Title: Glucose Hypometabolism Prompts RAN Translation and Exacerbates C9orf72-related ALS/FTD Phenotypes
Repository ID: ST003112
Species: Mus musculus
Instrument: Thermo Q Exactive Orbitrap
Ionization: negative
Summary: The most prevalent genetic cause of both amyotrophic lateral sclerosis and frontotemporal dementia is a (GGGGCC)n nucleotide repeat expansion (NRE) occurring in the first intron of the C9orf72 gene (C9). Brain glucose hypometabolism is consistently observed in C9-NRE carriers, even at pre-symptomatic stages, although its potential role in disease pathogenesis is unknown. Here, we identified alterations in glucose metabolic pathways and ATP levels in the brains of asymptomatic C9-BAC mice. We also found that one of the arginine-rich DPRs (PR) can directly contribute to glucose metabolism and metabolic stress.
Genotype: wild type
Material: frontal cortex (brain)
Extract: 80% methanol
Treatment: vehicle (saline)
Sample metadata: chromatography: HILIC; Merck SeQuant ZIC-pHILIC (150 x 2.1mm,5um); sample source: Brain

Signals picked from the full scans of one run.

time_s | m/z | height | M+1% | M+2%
907 | 119.039 | 3.9e4 | - | -
907 | 119.030 | 3.1e4 | - | -
907 | 444.069 | 3.1e4 | - | -
907 | 132.982 | 2.9e4 | - | -
908 | 111.020 | 2.9e5 | 8 | -
908 | 131.091 | 4.7e4 | - | -
908 | 376.099 | 3.1e4 | - | -
908 | 157.014 | 2.7e4 | - | -
909 | 484.048 | 2.0e5 | 18 | -
909 | 89.003 | 2.3e4 | - | -
911 | 191.048 | 2.7e4 | - | -
911 | 582.025 | 2.3e4 | - | -
911 | 119.069 | 2.3e4 | - | -
912 | 167.035 | 3.2e4 | - | -
912 | 451.948 | 3.1e4 | - | -
912 | 169.062 | 3.1e4 | - | -
912 | 89.047 | 2.9e4 | - | -
912 | 223.024 | 2.6e4 | - | -
913 | 295.995 | 4.8e4 | - | -
913 | 449.952 | 3.5e4 | - | -
915 | 112.999 | 2.5e5 | - | -
915 | 83.025 | 3.7e4 | - | -
915 | 209.008 | 3.3e4 | - | -
915 | 168.030 | 3.1e4 | - | -
915 | 96.987 | 2.4e4 | - | -
916 | 116.035 | 3.0e5 | - | -
916 | 638.030 | 1.0e5 | 25 | -
916 | 269.518 | 4.7e4 | 32 | -
916 | 636.177 | 3.6e4 | - | -
916 | 362.084 | 3.0e4 | - | -
917 | 318.511 | 1.4e5 | 24 | -
917 | 308.507 | 5.6e4 | - | -
917 | 260.513 | 3.0e4 | - | -
918 | 124.040 | 3.5e5 | - | -
918 | 147.030 | 3.2e5 | - | -
918 | 190.992 | 2.8e4 | - | -
918 | 191.044 | 2.5e4 | - | -
921 | 130.051 | 1.6e5 | - | -
921 | 271.081 | 5.5e4 | - | -
922 | 131.082 | 1.7e5 | 7 | -
922 | 147.020 | 4.4e4 | - | -
922 | 156.078 | 2.3e4 | - | -
923 | 255.107 | 1.7e5 | 11 | -
923 | 174.101 | 4.9e4 | - | -
923 | 135.031 | 4.9e4 | - | -
923 | 342.960 | 4.9e4 | - | -
923 | 293.063 | 3.7e4 | - | -
923 | 337.110 | 3.4e4 | - | -
923 | 369.198 | 2.9e4 | - | -
925 | 116.035 | 2.9e5 | - | -
925 | 159.985 | 2.0e5 | - | -
925 | 295.995 | 4.6e4 | - | -
925 | 347.216 | 2.3e4 | - | -
926 | 131.035 | 1.7e5 | - | -
926 | 214.969 | 2.8e4 | - | -
927 | 115.004 | 1.2e5 | - | -
929 | 119.030 | 3.4e4 | - | -
929 | 128.030 | 3.1e4 | - | -
930 | 521.983 | 1.5e5 | 19 | -
931 | 161.009 | 1.0e5 | - | -
932 | 336.898 | 5.8e4 | - | -
934 | 154.965 | 2.0e5 | - | -
935 | 338.988 | 1.1e5 | - | -
935 | 254.991 | 4.2e4 | - | -
935 | 125.900 | 3.9e4 | - | -
935 | 128.040 | 3.1e4 | - | -
938 | 234.913 | 7.0e4 | - | -
938 | 543.965 | 2.8e4 | - | -
938 | 308.072 | 2.7e4 | - | -
939 | 135.031 | 4.6e4 | - | -
939 | 295.996 | 3.1e4 | - | -
940 | 252.924 | 1.4e5 | - | -
940 | 432.126 | 8.9e4 | 17 | -
940 | 119.039 | 3.9e4 | - | -
942 | 412.886 | 3.3e4 | - | -
942 | 411.888 | 3.0e4 | - | -
942 | 234.872 | 2.7e4 | - | -
942 | 492.865 | 2.7e4 | - | -
943 | 312.891 | 5.0e4 | - | -
943 | 240.871 | 4.6e4 | - | -
943 | 408.888 | 4.4e4 | - | -
943 | 414.887 | 4.1e4 | - | -
943 | 238.870 | 3.1e4 | - | -
944 | 237.871 | 2.9e4 | - | -
944 | 490.863 | 2.5e4 | - | -
945 | 174.947 | 1.8e5 | - | -
945 | 404.131 | 1.8e5 | 19 | -
945 | 407.902 | 3.7e4 | - | -
945 | 135.031 | 3.5e4 | - | -
947 | 223.025 | 2.7e4 | - | -
948 | 330.901 | 5.6e4 | - | -
948 | 484.879 | 4.6e4 | - | -
948 | 348.912 | 3.1e4 | - | -
948 | 376.099 | 2.9e4 | - | -
948 | 119.030 | 2.5e4 | - | -
949 | 270.102 | 1.9e5 | - | -
949 | 406.902 | 1.6e5 | - | -
949 | 579.027 | 1.4e5 | 17 | -
949 | 390.115 | 8.0e4 | - | -
949 | 125.900 | 3.9e4 | - | -
949 | 209.030 | 2.6e4 | - | -
951 | 116.983 | 6.0e4 | - | -
951 | 202.943 | 4.2e4 | - | -
952 | 289.010 | 3.2e4 | - | -
953 | 229.954 | 3.6e4 | - | -
953 | 189.004 | 3.2e4 | - | -
956 | 294.029 | 6.1e4 | - | -
956 | 108.045 | 3.9e4 | - | -
956 | 119.030 | 2.6e4 | - | -
957 | 191.012 | 8.7e4 | - | -
959 | 89.046 | 2.4e4 | - | -
960 | 128.030 | 2.6e4 | - | -
961 | 135.031 | 3.8e4 | - | -
963 | 85.029 | 2.9e5 | 4 | -
964 | 119.039 | 4.7e4 | - | -
964 | 125.900 | 3.9e4 | - | -
964 | 132.868 | 3.0e4 | - | -
965 | 170.833 | 2.6e4 | - | -
965 | 254.961 | 2.2e4 | - | -
968 | 204.033 | 4.2e4 | - | -
968 | 128.039 | 3.1e4 | - | -
971 | 248.023 | 1.3e5 | 11 | -
974 | 125.900 | 3.8e4 | - | -
974 | 89.046 | 2.6e4 | - | -
976 | 260.975 | 5.3e4 | - | -
976 | 135.031 | 4.2e4 | - | -
976 | 197.009 | 3.0e4 | - | -
976 | 262.953 | 2.6e4 | - | -
980 | 191.013 | 3.9e4 | - | -
980 | 125.900 | 3.0e4 | - | -
982 | 119.040 | 2.8e4 | - | -
983 | 158.993 | 5.8e4 | - | -
983 | 246.981 | 5.6e4 | - | -
983 | 239.140 | 3.3e4 | - | -
984 | 181.009 | 7.6e4 | - | -
986 | 286.912 | 5.0e4 | - | -
987 | 125.900 | 2.9e4 | - | -
988 | 147.030 | 3.5e5 | - | -
988 | 179.035 | 3.9e4 | - | -
990 | 237.124 | 6.1e4 | 19 | -
990 | 116.972 | 4.2e4 | - | -
990 | 119.038 | 3.1e4 | - | -
992 | 119.030 | 2.8e4 | - | -
992 | 223.025 | 2.7e4 | - | -
994 | 213.026 | 4.2e4 | - | -
997 | 143.021 | 3.8e4 | - | -
997 | 364.960 | 3.0e4 | - | -
1001 | 282.957 | 4.9e4 | - | -
1002 | 128.030 | 2.7e4 | - | -
1003 | 204.970 | 3.1e4 | - | -
1003 | 345.015 | 2.7e4 | - | -
1003 | 288.909 | 2.7e4 | - | -
1003 | 117.929 | 2.3e4 | - | -
1005 | 114.936 | 6.1e4 | - | -
1005 | 141.023 | 3.2e4 | - | -
1007 | 223.020 | 1.6e5 | - | -
1009 | 237.004 | 3.1e4 | - | -
1009 | 292.891 | 2.8e4 | - | -
1010 | 305.023 | 6.6e4 | - | -
1011 | 127.001 | 3.0e4 | - | -
1011 | 119.030 | 3.0e4 | - | -
1013 | 141.011 | 3.1e4 | - | -
1014 | 234.976 | 3.0e4 | - | -
1016 | 209.009 | 2.8e5 | 10 | -
1018 | 94.030 | 5.0e4 | - | -
1018 | 89.046 | 2.5e4 | - | -
1021 | 89.027 | 3.2e4 | - | -
1021 | 141.021 | 2.7e4 | - | -
1022 | 263.012 | 4.6e4 | - | -
1024 | 103.004 | 5.5e4 | - | -
1024 | 192.911 | 4.4e4 | - | -
1024 | 125.900 | 3.5e4 | - | -
1026 | 263.035 | 1.4e5 | - | -
1026 | 291.027 | 2.9e4 | - | -
1026 | 191.029 | 2.5e4 | - | -
1028 | 272.883 | 2.1e5 | - | -
1028 | 133.014 | 2.0e5 | - | -
1028 | 170.997 | 8.8e4 | - | -
1028 | 342.044 | 7.5e4 | - | -
1028 | 100.985 | 6.0e4 | - | -
1028 | 98.967 | 5.6e4 | - | -
1028 | 240.051 | 3.4e4 | - | -
1028 | 372.013 | 3.0e4 | - | -
1028 | 125.900 | 2.9e4 | - | -
1028 | 484.879 | 2.7e4 | - | -
1028 | 372.970 | 2.7e4 | - | -
1029 | 388.892 | 3.1e4 | - | -
1030 | 75.009 | 2.9e5 | - | -
1030 | 122.025 | 1.9e5 | - | -
1030 | 139.051 | 3.2e4 | - | -
1032 | 127.004 | 7.2e4 | - | -
1032 | 229.954 | 3.7e4 | - | -
1033 | 310.902 | 5.0e4 | - | -
1034 | 159.066 | 4.7e4 | - | -
1034 | 273.883 | 4.7e4 | - | -
1034 | 328.984 | 2.7e4 | - | -
1036 | 274.880 | 2.3e4 | - | -
1037 | 434.928 | 2.8e4 | - | -
1037 | 111.028 | 2.3e4 | - | -
1038 | 350.860 | 4.2e4 | - | -
